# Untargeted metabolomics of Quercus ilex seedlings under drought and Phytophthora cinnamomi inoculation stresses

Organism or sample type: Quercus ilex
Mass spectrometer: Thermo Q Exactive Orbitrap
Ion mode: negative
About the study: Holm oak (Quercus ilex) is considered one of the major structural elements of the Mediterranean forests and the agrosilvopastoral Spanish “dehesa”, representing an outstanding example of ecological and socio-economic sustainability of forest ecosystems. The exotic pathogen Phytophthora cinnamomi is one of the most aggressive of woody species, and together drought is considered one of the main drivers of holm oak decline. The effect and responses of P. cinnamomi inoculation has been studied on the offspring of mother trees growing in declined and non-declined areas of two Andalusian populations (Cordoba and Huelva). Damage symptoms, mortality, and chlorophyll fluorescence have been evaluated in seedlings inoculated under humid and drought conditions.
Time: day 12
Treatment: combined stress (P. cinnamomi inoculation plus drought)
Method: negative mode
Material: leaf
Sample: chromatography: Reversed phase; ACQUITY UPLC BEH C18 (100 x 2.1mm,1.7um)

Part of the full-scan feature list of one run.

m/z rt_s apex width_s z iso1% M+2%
255.0508 373 5.5e5 3 - - -
389.1239 373 4.7e5 2 - - -
530.2241 373 4.4e5 3 - - -
473.1660 374 2.0e6 5 1 25 -
157.0868 374 1.9e6 4 - - -
411.1269 374 1.7e6 4 - - -
563.2339 374 1.1e6 5 1 32 -
808.5913 374 1.0e6 3 1 47 -
407.1712 374 8.6e5 3 - - -
489.2679 374 5.7e5 3 - - -
541.1539 374 4.9e5 6 - - -
603.1847 375 4.1e6 3 1 26 11
505.0988 375 2.4e6 3 1 26 -
541.1847 375 2.3e6 2 - - -
112.9822 375 2.2e6 12 - - -
521.1661 375 1.1e6 4 - - -
568.2028 375 9.0e5 3 1 30 -
297.1340 375 8.6e5 3 - - -
261.1340 375 7.2e5 3 - - -
537.1792 375 6.1e5 3 - - -
727.2458 375 3.8e5 3 - - -
501.1420 375 3.8e5 3 - - -
489.0664 375 3.6e5 4 - - -
547.2005 376 2.8e6 15 1 23 -
503.1768 376 2.4e6 6 1 22 -
461.2028 376 2.2e6 4 1 25 -
601.2124 376 1.7e6 4 1 47 -
585.2166 376 1.3e6 3 - - -
637.1590 376 1.2e6 3 1 36 -
529.1896 376 7.0e5 3 - - -
577.2494 376 6.1e5 3 - - -
511.1637 376 4.3e5 3 - - -
112.4191 376 3.8e5 10 - - -
637.1897 376 2.6e6 3 - - -
515.0801 376 2.4e6 4 1 24 -
575.1900 376 1.9e6 5 1 40 31
425.1662 376 1.0e6 3 - - -
561.2166 376 1.0e6 5 - - -
545.0698 376 9.7e5 4 - - -
449.1664 376 8.7e5 3 - - -
